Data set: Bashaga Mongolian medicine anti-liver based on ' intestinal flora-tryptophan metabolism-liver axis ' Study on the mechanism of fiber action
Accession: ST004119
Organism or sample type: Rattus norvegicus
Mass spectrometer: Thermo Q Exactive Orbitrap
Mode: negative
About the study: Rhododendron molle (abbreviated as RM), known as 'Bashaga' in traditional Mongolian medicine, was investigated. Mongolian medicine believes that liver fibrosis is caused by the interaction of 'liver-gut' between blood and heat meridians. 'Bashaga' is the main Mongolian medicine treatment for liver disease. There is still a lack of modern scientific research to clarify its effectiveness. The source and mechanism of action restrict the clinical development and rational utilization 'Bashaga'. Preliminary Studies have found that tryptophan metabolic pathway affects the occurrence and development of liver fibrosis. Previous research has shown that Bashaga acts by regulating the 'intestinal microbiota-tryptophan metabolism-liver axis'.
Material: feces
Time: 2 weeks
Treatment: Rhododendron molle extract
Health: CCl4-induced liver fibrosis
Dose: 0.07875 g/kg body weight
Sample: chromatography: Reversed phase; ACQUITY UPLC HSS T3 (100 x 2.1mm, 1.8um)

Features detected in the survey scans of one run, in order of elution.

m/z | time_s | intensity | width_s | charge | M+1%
246.0984 | 179 | 1.3e5 | 19 | - | -
271.0938 | 179 | 1.3e5 | 11 | - | -
171.0655 | 179 | 1.0e5 | 17 | - | -
357.0791 | 179 | 8.1e4 | 9 | - | -
226.0718 | 179 | 8.0e4 | 32 | - | -
231.0330 | 179 | 6.9e4 | 24 | - | -
752.2721 | 179 | 6.9e4 | 9 | - | -
218.0124 | 179 | 6.8e4 | 21 | - | -
284.0597 | 179 | 6.1e4 | 19 | - | -
225.0878 | 179 | 6.0e4 | 34 | - | -
168.0658 | 179 | 5.6e4 | 26 | - | -
375.1412 | 179 | 5.2e4 | 9 | - | -
263.0778 | 179 | 4.6e4 | 13 | - | -
303.0180 | 179 | 3.2e4 | 9 | - | -
162.0188 | 181 | 2.7e5 | 13 | - | -
232.0282 | 181 | 2.4e5 | 11 | - | -
215.0017 | 181 | 2.2e5 | 9 | - | -
164.0708 | 181 | 1.7e5 | 9 | - | -
258.0983 | 181 | 1.4e5 | 13 | - | -
277.1294 | 181 | 1.2e5 | 19 | - | -
244.1302 | 181 | 1.0e5 | 9 | - | -
251.0598 | 181 | 1.0e5 | 19 | - | -
258.1460 | 181 | 1.0e5 | 11 | - | -
323.0808 | 181 | 8.5e4 | 26 | - | -
213.0876 | 181 | 6.8e4 | 19 | - | -
229.0827 | 181 | 6.7e4 | 28 | - | -
312.1202 | 181 | 6.4e4 | 17 | - | -
231.0387 | 181 | 6.2e4 | 11 | - | -
150.0551 | 181 | 5.8e4 | 30 | - | -
178.0502 | 181 | 5.7e4 | 13 | - | -
289.0502 | 181 | 5.5e4 | 11 | - | -
297.1092 | 181 | 5.2e4 | 17 | - | -
353.1363 | 181 | 4.5e4 | 9 | - | -
270.0984 | 181 | 4.3e4 | 17 | - | -
309.1458 | 181 | 4.0e4 | 15 | - | -
265.1479 | 181 | 3.6e4 | 19 | - | -
143.0339 | 181 | 3.4e4 | 21 | - | -
129.0545 | 181 | 3.2e4 | 19 | - | -
233.1028 | 183 | 5.2e5 | 11 | - | -
318.0287 | 183 | 5.1e5 | 9 | - | -
305.1607 | 183 | 3.6e5 | 19 | 1 | 15
231.0871 | 183 | 3.4e5 | 17 | - | -
275.1139 | 183 | 2.9e5 | 15 | 1 | 15
253.1194 | 183 | 2.3e5 | 11 | - | -
273.1346 | 183 | 2.2e5 | 11 | - | -
281.0991 | 183 | 1.8e5 | 9 | - | -
187.1082 | 183 | 1.7e5 | 11 | - | -
269.1144 | 183 | 1.5e5 | 13 | - | -
201.1239 | 183 | 1.4e5 | 11 | - | -
173.0447 | 183 | 1.3e5 | 17 | - | -
231.1347 | 183 | 1.2e5 | 9 | - | -
200.0923 | 183 | 1.1e5 | 13 | - | -
307.1764 | 183 | 1.1e5 | 9 | - | -
227.1398 | 183 | 1.0e5 | 13 | - | -
286.0916 | 183 | 1.0e5 | 9 | - | -
161.0810 | 183 | 9.9e4 | 17 | - | -
146.0813 | 183 | 9.3e4 | 9 | - | -
305.0703 | 183 | 8.8e4 | 26 | - | -
230.0124 | 183 | 7.3e4 | 21 | - | -
217.0714 | 183 | 7.0e4 | 26 | - | -
281.0701 | 183 | 6.7e4 | 26 | - | -
249.0439 | 183 | 6.3e4 | 24 | - | -
205.1076 | 183 | 6.2e4 | 13 | - | -
158.0814 | 183 | 6.2e4 | 17 | - | -
299.0805 | 183 | 6.2e4 | 11 | - | -
263.1500 | 183 | 6.0e4 | 15 | - | -
325.0959 | 183 | 5.4e4 | 24 | - | -
364.1517 | 183 | 5.2e4 | 13 | - | -
333.0762 | 183 | 5.2e4 | 19 | - | -
358.1986 | 183 | 5.2e4 | 15 | - | -
208.0610 | 183 | 4.7e4 | 24 | - | -
216.0333 | 183 | 4.6e4 | 19 | - | -
365.0912 | 183 | 4.3e4 | 9 | - | -
363.0761 | 183 | 4.1e4 | 9 | - | -
367.1066 | 183 | 3.1e4 | 13 | - | -
399.0869 | 183 | 3.0e4 | 11 | - | -
189.0762 | 186 | 4.0e5 | 9 | - | -
219.1234 | 186 | 3.0e5 | 13 | - | -
269.1509 | 186 | 1.9e5 | 9 | - | -
273.0982 | 186 | 1.2e5 | 17 | - | -
187.0969 | 186 | 1.1e5 | 15 | - | -
215.0381 | 186 | 1.0e5 | 9 | - | -
317.0337 | 186 | 9.0e4 | 17 | - | -
302.1724 | 186 | 7.9e4 | 9 | - | -
202.1080 | 186 | 7.4e4 | 15 | - | -
191.0378 | 186 | 7.0e4 | 9 | - | -
321.0652 | 186 | 6.8e4 | 17 | - | -
260.1141 | 186 | 6.5e4 | 13 | - | -
228.0874 | 186 | 6.1e4 | 26 | - | -
289.0390 | 186 | 6.0e4 | 17 | - | -
319.1400 | 186 | 5.9e4 | 22 | - | -
317.1247 | 186 | 5.3e4 | 17 | - | -
236.0561 | 186 | 5.1e4 | 19 | - | -
243.1343 | 186 | 4.8e4 | 11 | - | -
229.0174 | 186 | 4.8e4 | 9 | - | -
306.0986 | 186 | 4.2e4 | 11 | - | -
290.1151 | 186 | 4.0e4 | 13 | - | -
385.1072 | 186 | 3.8e4 | 13 | - | -
141.0295 | 186 | 3.3e4 | 13 | - | -
784.1483 | 186 | 3.3e4 | 11 | - | -
261.0073 | 186 | 3.3e4 | 11 | - | -
268.0830 | 186 | 3.1e4 | 11 | - | -
198.0402 | 188 | 5.1e5 | 9 | - | -
204.0296 | 188 | 3.4e5 | 11 | - | -
267.0910 | 188 | 3.0e5 | 9 | - | -
205.0614 | 188 | 1.8e5 | 6 | - | -
201.0222 | 188 | 1.7e5 | 9 | - | -
301.0942 | 188 | 1.6e5 | 9 | - | -
214.1081 | 188 | 1.3e5 | 13 | - | -
293.0704 | 188 | 1.0e5 | 15 | - | -
389.0519 | 188 | 9.1e4 | 9 | - | -
269.0781 | 188 | 7.8e4 | 13 | - | -
397.2233 | 188 | 6.6e4 | 15 | - | -
336.0039 | 188 | 5.9e4 | 13 | - | -
311.1250 | 188 | 5.8e4 | 17 | - | -
224.0561 | 188 | 5.4e4 | 30 | - | -
246.0440 | 188 | 4.5e4 | 13 | - | -
287.0597 | 188 | 3.6e4 | 11 | - | -
290.0708 | 188 | 3.5e4 | 13 | - | -
303.1561 | 190 | 2.3e5 | 13 | - | -
263.0596 | 190 | 2.3e5 | 13 | - | -
229.1555 | 190 | 2.0e5 | 13 | - | -
124.0392 | 190 | 1.8e5 | 13 | - | -
297.0660 | 190 | 1.4e5 | 11 | - | -
254.0669 | 190 | 1.1e5 | 11 | - | -
365.1365 | 190 | 1.1e5 | 6 | - | -
381.1671 | 190 | 9.1e4 | 9 | - | -
499.1281 | 190 | 9.1e4 | 9 | - | -
247.1184 | 190 | 8.8e4 | 15 | - | -
187.8603 | 190 | 8.0e4 | 26 | - | -
283.0937 | 190 | 7.7e4 | 19 | - | -
229.0715 | 190 | 7.7e4 | 22 | - | -
319.0492 | 190 | 6.8e4 | 13 | - | -
293.1509 | 190 | 6.2e4 | 19 | - | -
201.8474 | 190 | 6.1e4 | 22 | - | -
393.1214 | 190 | 5.9e4 | 24 | - | -
230.0307 | 190 | 5.7e4 | 13 | - | -
285.1456 | 190 | 5.0e4 | 11 | - | -
284.1140 | 190 | 4.7e4 | 9 | - | -
347.1714 | 190 | 4.5e4 | 19 | - | -
166.0501 | 190 | 4.1e4 | 32 | - | -
337.1411 | 190 | 3.8e4 | 24 | - | -
242.1032 | 190 | 3.7e4 | 24 | - | -
224.8708 | 190 | 3.6e4 | 15 | - | -
317.0699 | 190 | 2.9e4 | 13 | - | -
195.9054 | 190 | 2.9e4 | 15 | - | -
252.0878 | 190 | 2.8e4 | 15 | - | -
170.8324 | 192 | 4.6e5 | 26 | - | -
303.0909 | 192 | 4.3e5 | 19 | 1 | 16
276.0989 | 192 | 4.0e5 | 11 | - | -
239.1035 | 192 | 3.9e5 | 9 | - | -
146.9649 | 192 | 3.7e5 | 19 | - | -
341.0625 | 192 | 3.5e5 | 11 | - | -
241.0716 | 192 | 2.9e5 | 9 | - | -
383.0920 | 192 | 2.5e5 | 11 | - | -
273.0438 | 192 | 2.3e5 | 13 | - | -
172.8294 | 192 | 2.3e5 | 26 | - | -
145.0494 | 192 | 2.3e5 | 11 | - | -
301.1293 | 192 | 2.2e5 | 19 | - | -
195.8546 | 192 | 2.2e5 | 24 | - | -
187.0605 | 192 | 2.1e5 | 17 | - | -
263.0674 | 192 | 2.1e5 | 6 | - | -
321.1012 | 192 | 1.9e5 | 13 | - | -
232.1090 | 192 | 1.5e5 | 6 | - | -
243.8992 | 192 | 1.4e5 | 17 | - | -
132.8667 | 192 | 1.2e5 | 28 | - | -
323.1615 | 192 | 1.2e5 | 13 | - | -
356.0471 | 192 | 1.1e5 | 9 | - | -
198.0766 | 192 | 1.1e5 | 26 | - | -
519.1443 | 192 | 1.1e5 | 11 | - | -
243.0619 | 192 | 1.0e5 | 13 | - | -
349.0963 | 192 | 8.8e4 | 19 | - | -
279.0908 | 192 | 8.3e4 | 17 | - | -
311.1689 | 192 | 8.0e4 | 22 | - | -
259.0282 | 192 | 8.0e4 | 9 | - | -
215.0491 | 192 | 7.1e4 | 11 | - | -
181.0711 | 192 | 6.7e4 | 32 | - | -
179.0342 | 192 | 6.5e4 | 11 | - | -
284.0833 | 192 | 6.5e4 | 13 | - | -
245.1028 | 192 | 6.4e4 | 34 | - | -
391.1065 | 192 | 6.2e4 | 26 | - | -
350.0887 | 192 | 5.6e4 | 11 | - | -
225.9263 | 192 | 5.3e4 | 17 | - | -
361.1618 | 192 | 4.9e4 | 11 | - | -
146.0237 | 192 | 4.9e4 | 19 | - | -
143.8641 | 192 | 4.8e4 | 24 | - | -
225.0763 | 192 | 4.7e4 | 9 | - | -
199.0606 | 192 | 4.7e4 | 30 | - | -
176.8252 | 192 | 4.4e4 | 13 | - | -
287.1136 | 192 | 4.3e4 | 13 | - | -
275.0596 | 192 | 3.2e4 | 24 | - | -
295.1299 | 192 | 3.2e4 | 17 | - | -
255.0621 | 192 | 3.2e4 | 19 | - | -
115.0389 | 194 | 3.7e5 | 9 | - | -
203.0920 | 194 | 3.7e5 | 9 | - | -
303.1450 | 194 | 3.7e5 | 22 | 1 | 19
175.0968 | 194 | 2.5e5 | 11 | - | -
153.8676 | 194 | 1.9e5 | 28 | - | -
232.1187 | 194 | 1.2e5 | 13 | - | -
435.1301 | 194 | 1.2e5 | 11 | - | -
